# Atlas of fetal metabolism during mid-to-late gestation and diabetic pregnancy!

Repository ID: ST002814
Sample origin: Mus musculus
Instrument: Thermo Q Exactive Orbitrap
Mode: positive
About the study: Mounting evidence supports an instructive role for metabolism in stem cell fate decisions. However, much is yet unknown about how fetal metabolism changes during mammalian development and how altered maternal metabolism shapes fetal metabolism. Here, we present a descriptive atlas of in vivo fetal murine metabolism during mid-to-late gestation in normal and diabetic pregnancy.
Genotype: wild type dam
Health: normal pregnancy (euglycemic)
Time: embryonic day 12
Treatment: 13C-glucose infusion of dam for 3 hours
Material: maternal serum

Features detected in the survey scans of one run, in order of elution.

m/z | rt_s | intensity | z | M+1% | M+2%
309.1647 | 1146 | 4.1e3 | - | - | -
179.0100 | 1146 | 3.9e3 | - | - | -
313.9539 | 1149 | 4.8e3 | - | - | -
212.1795 | 1153 | 2.5e4 | - | - | -
235.9771 | 1153 | 5.0e3 | - | - | -
201.9725 | 1153 | 4.9e3 | - | - | -
118.0523 | 1153 | 4.8e3 | - | - | -
112.0758 | 1153 | 4.4e3 | - | - | -
118.0725 | 1160 | 5.7e3 | - | - | -
223.9797 | 1160 | 5.7e3 | - | - | -
212.0682 | 1164 | 6.0e3 | - | - | -
215.9730 | 1167 | 1.5e4 | - | - | -
217.9494 | 1167 | 7.7e3 | - | - | -
215.0758 | 1167 | 3.8e3 | - | - | -
256.9828 | 1171 | 8.8e3 | - | - | -
232.1171 | 1171 | 4.1e3 | - | - | -
212.1143 | 1175 | 1.0e4 | - | - | -
180.0024 | 1175 | 9.8e3 | - | - | -
118.0499 | 1175 | 5.3e3 | - | - | -
76.0398 | 1178 | 2.3e4 | - | - | -
222.9457 | 1178 | 8.3e3 | - | - | -
212.0115 | 1182 | 3.9e4 | - | - | -
120.0236 | 1182 | 1.8e4 | - | - | -
257.9666 | 1182 | 8.0e3 | - | - | -
137.9801 | 1182 | 4.8e3 | - | - | -
161.0498 | 1182 | 4.5e3 | - | - | -
275.9557 | 1182 | 4.5e3 | - | - | -
316.9902 | 1182 | 4.3e3 | - | - | -
319.9287 | 1182 | 4.1e3 | - | - | -
225.0197 | 1182 | 3.9e3 | - | - | -
321.9117 | 1185 | 5.9e3 | - | - | -
419.8918 | 1185 | 4.5e3 | - | - | -
220.1770 | 1185 | 4.4e3 | - | - | -
188.1643 | 1185 | 3.9e3 | - | - | -
162.0703 | 1189 | 1.3e4 | - | - | -
437.8971 | 1189 | 7.0e3 | - | - | -
111.0806 | 1189 | 6.0e3 | - | - | -
277.9687 | 1189 | 4.5e3 | - | - | -
102.0132 | 1192 | 8.4e3 | - | - | -
125.0960 | 1196 | 5.2e3 | - | - | -
352.9370 | 1196 | 5.1e3 | - | - | -
212.1028 | 1199 | 2.4e4 | - | - | -
180.1015 | 1199 | 4.2e3 | - | - | -
212.0735 | 1203 | 1.4e4 | - | - | -
212.1179 | 1203 | 1.3e4 | - | - | -
193.1430 | 1203 | 4.3e3 | - | - | -
101.0600 | 1203 | 4.2e3 | - | - | -
178.9559 | 1203 | 4.2e3 | - | - | -
252.0484 | 1203 | 3.9e3 | - | - | -
125.0194 | 1203 | 3.7e3 | - | - | -
257.1527 | 1207 | 4.7e4 | - | - | -
198.0006 | 1207 | 4.1e4 | - | - | -
335.9060 | 1207 | 6.1e3 | - | - | -
134.0808 | 1207 | 5.5e3 | - | - | -
235.1168 | 1207 | 5.5e3 | - | - | -
197.0165 | 1210 | 9.0e4 | - | - | -
212.0599 | 1210 | 3.9e4 | - | - | -
195.9824 | 1210 | 3.7e4 | - | - | -
275.9773 | 1210 | 6.6e3 | - | - | -
187.1323 | 1210 | 5.2e3 | - | - | -
216.1592 | 1210 | 4.1e3 | - | - | -
212.0107 | 1214 | 2.8e4 | - | - | -
274.9586 | 1214 | 8.0e3 | - | - | -
240.0474 | 1214 | 7.2e3 | - | - | -
218.9837 | 1214 | 6.7e3 | - | - | -
360.9012 | 1214 | 5.8e3 | - | - | -
200.1831 | 1214 | 5.6e3 | - | - | -
352.9196 | 1214 | 4.2e3 | - | - | -
244.2264 | 1214 | 3.6e3 | - | - | -
334.9601 | 1214 | 3.5e3 | - | - | -
112.0758 | 1221 | 4.2e3 | - | - | -
225.0196 | 1221 | 3.7e3 | - | - | -
274.9432 | 1224 | 2.0e4 | - | - | -
210.0607 | 1224 | 4.2e3 | - | - | -
100.0396 | 1224 | 3.7e3 | - | - | -
212.1290 | 1228 | 4.3e4 | - | - | -
201.1232 | 1228 | 5.4e3 | - | - | -
447.3455 | 1228 | 5.4e3 | - | - | -
118.1002 | 1228 | 5.2e3 | - | - | -
277.9698 | 1228 | 4.0e3 | - | - | -
119.0855 | 1228 | 3.7e3 | - | - | -
280.9829 | 1231 | 5.9e3 | - | - | -
96.0239 | 1235 | 4.3e3 | - | - | -
299.9555 | 1235 | 4.2e3 | - | - | -
188.0915 | 1238 | 5.6e3 | - | - | -
405.1982 | 1238 | 4.6e3 | - | - | -
421.3207 | 1238 | 4.5e3 | - | - | -
208.1543 | 1238 | 3.8e3 | - | - | -
212.1142 | 1242 | 9.5e3 | - | - | -
171.1723 | 1242 | 4.6e3 | - | - | -
171.1201 | 1242 | 3.7e3 | - | - | -
300.2006 | 1245 | 4.9e3 | - | - | -
199.0138 | 1245 | 4.1e3 | - | - | -
286.2004 | 1245 | 3.9e3 | - | - | -
212.0137 | 1249 | 4.4e4 | - | - | -
213.1845 | 1249 | 4.2e3 | - | - | -
212.1263 | 1252 | 4.1e4 | - | - | -
259.9620 | 1252 | 6.6e3 | - | - | -
148.0965 | 1252 | 6.6e3 | - | - | -
238.1793 | 1252 | 5.3e3 | - | - | -
415.9147 | 1252 | 5.0e3 | - | - | -
271.1425 | 1256 | 1.6e4 | - | - | -
212.1082 | 1256 | 1.2e4 | - | - | -
198.1487 | 1256 | 4.5e3 | - | - | -
150.0263 | 1256 | 4.4e3 | - | - | -
177.0855 | 1256 | 4.0e3 | - | - | -
538.8379 | 1259 | 6.8e3 | - | - | -
212.0687 | 1259 | 6.2e3 | - | - | -
318.9378 | 1259 | 4.6e3 | - | - | -
138.0547 | 1259 | 4.1e3 | - | - | -
334.9599 | 1259 | 3.9e3 | - | - | -
225.1225 | 1263 | 4.3e3 | - | - | -
250.9935 | 1267 | 4.7e4 | - | - | -
212.1741 | 1267 | 3.6e4 | - | - | -
212.0808 | 1267 | 1.5e4 | - | - | -
196.9665 | 1267 | 1.3e4 | - | - | -
145.0856 | 1267 | 4.7e3 | - | - | -
240.1701 | 1267 | 4.6e3 | - | - | -
330.2008 | 1267 | 4.2e3 | - | - | -
212.9853 | 1267 | 4.2e3 | - | - | -
187.9445 | 1267 | 4.1e3 | - | - | -
195.0048 | 1267 | 4.0e3 | - | - | -
198.1232 | 1267 | 3.6e3 | - | - | -
119.0396 | 1270 | 1.3e5 | - | - | -
118.1204 | 1270 | 5.0e3 | - | - | -
200.9504 | 1270 | 4.0e3 | - | - | -
308.0900 | 1270 | 3.8e3 | - | - | -
137.0247 | 1270 | 3.7e3 | - | - | -
212.0611 | 1273 | 4.5e4 | - | - | -
212.1783 | 1273 | 4.5e4 | - | - | -
84.0448 | 1273 | 5.2e3 | - | - | -
161.0498 | 1273 | 4.5e3 | - | - | -
206.1021 | 1273 | 4.2e3 | - | - | -
117.1387 | 1273 | 3.8e3 | - | - | -
145.0186 | 1277 | 2.2e4 | - | - | -
304.9858 | 1277 | 5.6e3 | - | - | -
136.9461 | 1277 | 4.8e3 | - | - | -
180.9637 | 1277 | 4.6e3 | - | - | -
352.9367 | 1277 | 4.5e3 | - | - | -
273.9592 | 1280 | 6.3e4 | - | - | -
212.1298 | 1280 | 4.2e4 | - | - | -
277.9567 | 1280 | 1.4e4 | - | - | -
271.0896 | 1280 | 4.9e3 | - | - | -
258.9277 | 1280 | 4.1e3 | - | - | -
212.1750 | 1284 | 4.2e4 | - | - | -
260.9424 | 1284 | 6.1e3 | - | - | -
96.0239 | 1284 | 4.5e3 | - | - | -
319.9288 | 1284 | 4.1e3 | - | - | -
188.1753 | 1287 | 8.9e3 | - | - | -
294.0243 | 1287 | 8.5e3 | - | - | -
352.9703 | 1287 | 6.4e3 | - | - | -
196.1174 | 1287 | 5.6e3 | - | - | -
199.0138 | 1287 | 4.3e3 | - | - | -
173.1531 | 1287 | 4.3e3 | - | - | -
325.9595 | 1290 | 8.7e3 | - | - | -
91.0540 | 1290 | 3.2e3 | - | - | -
191.0271 | 1294 | 5.2e3 | - | - | -
171.0882 | 1294 | 4.9e3 | - | - | -
116.1071 | 1294 | 4.6e3 | - | - | -
110.0602 | 1294 | 3.8e3 | - | - | -
453.9014 | 1297 | 1.0e4 | - | - | -
195.9736 | 1297 | 5.5e3 | - | - | -
275.9558 | 1297 | 4.7e3 | - | - | -
288.1949 | 1297 | 4.7e3 | - | - | -
189.1227 | 1297 | 4.4e3 | - | - | -
348.9774 | 1297 | 4.4e3 | - | - | -
238.1792 | 1297 | 3.8e3 | - | - | -
178.9683 | 1301 | 1.5e4 | - | - | -
300.9222 | 1301 | 1.3e4 | - | - | -
199.9797 | 1301 | 1.2e4 | - | - | -
203.0061 | 1301 | 8.1e3 | - | - | -
136.1047 | 1301 | 6.0e3 | - | - | -
179.0273 | 1301 | 5.7e3 | - | - | -
174.0006 | 1304 | 3.4e4 | - | - | -
124.0411 | 1304 | 1.0e4 | - | - | -
282.9243 | 1304 | 7.5e3 | - | - | -
215.1019 | 1304 | 5.5e3 | - | - | -
450.0093 | 1304 | 5.2e3 | - | - | -
342.1689 | 1304 | 4.6e3 | - | - | -
198.1120 | 1304 | 4.5e3 | - | - | -
200.1640 | 1304 | 4.1e3 | - | - | -
108.0809 | 1304 | 4.1e3 | - | - | -
286.2003 | 1304 | 4.1e3 | - | - | -
212.0516 | 1308 | 1.2e4 | - | - | -
205.1179 | 1308 | 4.1e3 | - | - | -
271.2259 | 1308 | 4.1e3 | - | - | -
138.0547 | 1308 | 4.0e3 | - | - | -
203.9931 | 1311 | 9.0e3 | - | - | -
282.9722 | 1311 | 7.4e3 | - | - | -
352.9195 | 1311 | 4.4e3 | - | - | -
139.0291 | 1315 | 1.2e4 | - | - | -
419.8913 | 1315 | 3.7e3 | - | - | -
251.9774 | 1318 | 2.6e4 | - | - | -
337.9395 | 1318 | 8.2e3 | - | - | -
225.1224 | 1318 | 4.0e3 | - | - | -
212.0133 | 1322 | 4.1e4 | - | - | -
212.0635 | 1322 | 3.5e4 | - | - | -
216.0474 | 1322 | 1.3e4 | - | - | -
403.9365 | 1322 | 1.0e4 | - | - | -
118.0056 | 1322 | 6.6e3 | - | - | -
